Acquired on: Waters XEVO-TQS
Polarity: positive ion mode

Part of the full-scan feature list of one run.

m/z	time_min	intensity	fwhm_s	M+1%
762.923	15.40	2.1e6	13	-
763.051	15.40	1.8e6	25	-
762.859	15.40	1.7e6	16	-
764.203	15.40	1.7e6	19	-
764.139	15.40	1.6e6	16	-
368.492	15.40	1.5e6	35	-
764.395	15.40	1.3e6	19	-
762.795	15.40	1.3e6	28	-
514.057	15.40	1.3e6	54	-
515.146	15.40	1.1e6	19	-
515.338	15.40	9.4e5	19	-
740.201	15.40	8.6e5	19	-
763.243	15.45	3.8e6	13	-
763.371	15.45	3.6e6	16	-
764.267	15.45	2.4e6	13	-
764.459	15.45	1.7e6	16	-
764.011	15.45	1.6e6	13	-
767.084	15.45	1.6e6	35	-
764.587	15.45	1.4e6	13	-
739.305	15.45	1.3e6	22	-
767.404	15.45	9.7e5	16	-
368.364	15.51	1.6e6	54	-
623.579	15.51	8.8e5	35	-
781.165	15.56	1.2e6	22	-
367.852	15.56	8.8e5	51	-
268.050	15.56	8.7e5	13	-
781.229	15.66	8.7e5	28	-
805.616	15.66	7.9e5	19	-
267.794	15.72	1.2e6	38	-
269.714	15.72	9.5e5	16	-
780.973	15.72	6.2e5	19	-
178.998	15.77	1.0e6	19	-
269.778	15.82	8.4e5	19	-
522.635	15.88	9.1e5	28	-
550.544	15.93	2.9e6	41	-
768.620	15.93	1.4e6	32	-
721.575	15.93	1.2e6	19	-
334.243	15.93	1.0e6	22	-
722.279	15.98	1.0e6	22	-
550.480	16.09	3.9e6	51	-
358.761	16.09	2.1e6	22	-
795.503	16.09	1.4e6	16	-
550.352	16.14	3.4e6	47	-
550.608	16.14	2.9e6	47	-
783.277	16.14	2.5e6	16	-
795.887	16.14	1.7e6	13	-
783.213	16.14	1.7e6	13	-
796.591	16.19	5.4e6	32	-
796.271	16.19	5.0e6	32	-
796.335	16.19	4.9e6	28	-
797.103	16.19	4.7e6	22	-
796.015	16.19	4.5e6	28	-
797.167	16.19	4.2e6	19	-
797.039	16.19	4.1e6	16	-
550.287	16.19	3.7e6	73	-
550.224	16.19	3.6e6	32	-
550.672	16.19	3.1e6	47	-
822.385	16.19	3.1e6	19	-
782.445	16.19	3.0e6	13	-
782.189	16.19	3.0e6	22	-
359.146	16.19	3.0e6	32	-
782.637	16.19	2.8e6	16	-
782.317	16.19	2.6e6	19	-
796.527	16.25	7.0e6	25	-
796.399	16.25	6.4e6	19	-
810.224	16.25	6.1e6	25	-
811.440	16.25	6.1e6	19	-
810.032	16.25	5.9e6	28	-
796.463	16.25	5.9e6	28	-
796.719	16.25	5.8e6	19	-
796.143	16.25	5.5e6	19	-
796.783	16.25	5.3e6	19	-
796.079	16.25	5.2e6	19	-
809.968	16.25	5.0e6	16	-
796.655	16.25	4.9e6	28	-
811.376	16.25	4.9e6	19	-
811.504	16.25	4.8e6	16	-
797.487	16.25	4.6e6	16	-
797.359	16.25	4.3e6	16	-
795.951	16.25	3.9e6	16	-
796.847	16.25	3.9e6	19	-
796.975	16.25	3.9e6	19	-
796.911	16.25	3.8e6	19	-
797.295	16.25	3.7e6	13	-
797.423	16.25	3.5e6	22	-
822.257	16.25	3.4e6	19	-
822.833	16.25	3.3e6	16	-
822.641	16.25	3.2e6	13	-
117.729	16.25	3.1e6	60	-
782.509	16.25	3.1e6	25	-
550.800	16.25	3.0e6	35	-
809.904	16.25	2.9e6	19	-
822.129	16.25	2.8e6	16	-
782.253	16.25	2.5e6	22	-
537.549	16.25	2.4e6	13	-
782.381	16.25	2.4e6	19	-
810.288	16.30	7.2e6	25	-
824.945	16.30	7.1e6	22	-
824.241	16.30	6.9e6	25	-
810.096	16.30	6.7e6	19	-
824.177	16.30	6.6e6	28	-
810.160	16.30	6.4e6	22	-
810.672	16.30	6.4e6	22	-
810.800	16.30	6.3e6	22	-
303.772	16.30	6.2e6	204	-
811.056	16.30	5.4e6	9	-
825.585	16.30	5.4e6	19	-
810.928	16.30	5.4e6	19	-
796.207	16.30	5.3e6	28	-
811.312	16.30	5.2e6	19	-
811.568	16.30	5.2e6	19	-
810.992	16.30	5.1e6	22	-
825.713	16.30	4.9e6	19	-
825.201	16.30	4.8e6	32	-
797.231	16.30	4.7e6	25	-
811.760	16.30	4.6e6	25	-
811.248	16.30	4.5e6	19	-
551.056	16.30	4.3e6	28	-
811.184	16.30	4.2e6	19	-
811.120	16.30	4.0e6	19	-
551.632	16.30	3.6e6	35	-
811.824	16.30	3.5e6	13	-
811.632	16.30	3.5e6	13	-
550.864	16.30	3.4e6	35	-
811.696	16.30	3.3e6	19	-
797.551	16.30	3.2e6	22	-
550.928	16.30	3.2e6	28	-
550.095	16.30	3.0e6	38	-
825.841	16.30	3.0e6	22	-
358.890	16.30	2.9e6	51	-
551.696	16.30	2.8e6	41	-
824.497	16.35	7.3e6	25	-
824.753	16.35	7.1e6	28	-
824.049	16.35	5.8e6	22	-
825.137	16.35	5.7e6	16	-
825.265	16.35	5.6e6	22	-
825.521	16.35	5.5e6	19	-
825.009	16.35	5.2e6	22	-
336.932	16.35	5.0e6	155	-
825.329	16.35	4.8e6	19	-
823.985	16.35	4.7e6	22	-
825.777	16.35	4.5e6	13	-
336.804	16.35	4.3e6	136	-
551.312	16.35	4.1e6	38	-
361.130	16.35	4.1e6	28	-
551.440	16.35	3.9e6	47	-
825.649	16.35	3.8e6	19	-
551.504	16.35	3.8e6	32	-
551.184	16.35	3.6e6	35	-
551.376	16.35	3.6e6	41	-
359.018	16.35	3.4e6	19	-
550.160	16.35	3.2e6	57	-
550.736	16.35	3.1e6	35	-
825.905	16.35	3.1e6	16	-
153.070	16.35	2.8e6	54	-
823.857	16.35	2.5e6	13	-
550.416	16.40	4.0e6	47	-
336.740	16.40	3.6e6	123	-
551.568	16.40	3.5e6	25	-
838.323	16.40	3.5e6	22	-
550.992	16.40	3.5e6	60	-
345.638	16.40	3.0e6	85	-
407.861	16.40	2.4e6	35	-
824.305	16.46	6.8e6	28	-
824.817	16.46	6.6e6	28	-
825.457	16.46	5.4e6	19	-
825.393	16.46	5.1e6	25	-
336.996	16.46	4.8e6	183	-
181.303	16.46	4.6e6	95	-
337.380	16.46	4.4e6	79	-
838.515	16.46	4.4e6	19	-
823.921	16.46	4.0e6	16	-
157.807	16.46	4.0e6	114	-
305.372	16.46	3.9e6	89	-
838.707	16.46	3.9e6	13	-
361.066	16.46	3.7e6	98	-
838.579	16.46	3.4e6	16	-
838.131	16.46	3.3e6	13	-
838.835	16.46	3.1e6	16	-
194.940	16.46	3.0e6	63	-
312.414	16.46	2.7e6	41	-
157.615	16.46	2.5e6	19	-
151.917	16.46	2.4e6	28	-
336.868	16.51	5.2e6	171	-
138.985	16.51	4.7e6	161	-
838.643	16.51	4.4e6	25	-
838.387	16.51	3.8e6	19	-
360.810	16.51	3.7e6	57	-
358.953	16.51	3.3e6	51	-
551.120	16.51	2.9e6	41	-
407.989	16.51	2.4e6	25	-
337.188	16.56	5.4e6	183	-
337.124	16.56	5.3e6	168	-
336.612	16.56	4.0e6	35	-
158.063	16.56	3.9e6	60	-
305.180	16.56	3.9e6	204	-
551.248	16.56	3.5e6	38	-
153.006	16.56	2.9e6	22	-
182.648	16.56	2.5e6	41	-
359.722	16.56	2.5e6	22	-
